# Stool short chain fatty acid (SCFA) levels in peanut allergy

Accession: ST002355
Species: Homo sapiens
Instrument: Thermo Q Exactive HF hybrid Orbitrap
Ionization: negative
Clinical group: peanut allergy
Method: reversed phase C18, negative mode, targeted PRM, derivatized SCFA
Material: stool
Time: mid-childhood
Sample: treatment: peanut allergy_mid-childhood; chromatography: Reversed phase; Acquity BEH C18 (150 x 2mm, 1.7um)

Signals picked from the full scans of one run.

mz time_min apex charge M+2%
375.8629 4.71 6.9e3 - -
262.8550 4.71 5.9e3 - -
336.8912 4.72 6.9e3 - -
176.8168 4.72 6.2e3 - -
327.8439 4.72 6.1e3 - -
353.8571 4.72 1.2e4 - -
359.8532 4.72 8.0e3 - -
251.0788 4.73 1.0e4 - -
369.9062 4.73 8.8e3 - -
255.9513 4.73 6.5e3 - -
236.0019 4.73 1.3e4 - -
191.9303 4.73 7.0e3 - -
213.1039 4.73 6.7e3 - -
206.9884 4.73 6.1e3 - -
205.8920 4.74 6.4e3 - -
181.9315 4.74 6.9e3 - -
283.9297 4.75 8.7e3 - -
359.8717 4.75 8.4e3 - -
363.8700 4.75 8.4e3 - -
209.0664 4.75 8.1e3 - -
169.0500 4.75 6.5e3 - -
257.0057 4.76 6.4e3 - -
299.0163 4.76 7.2e3 - -
221.0041 4.76 7.0e3 - -
207.9844 4.77 1.4e4 - -
253.9038 4.77 8.6e3 - -
174.9967 4.77 8.2e3 - -
194.9055 4.77 7.8e3 - -
230.9138 4.77 7.5e3 - -
155.8734 4.77 7.2e3 - -
208.8246 4.77 6.6e3 - -
276.9920 4.77 6.5e3 - -
336.8913 4.77 6.1e3 - -
235.8519 4.77 1.1e4 - -
239.0147 4.77 7.0e3 - -
180.9230 4.77 7.0e3 - -
196.8526 4.77 6.9e3 - -
240.9109 4.77 6.7e3 - -
264.9348 4.77 6.7e3 - -
360.0513 4.78 1.4e4 - -
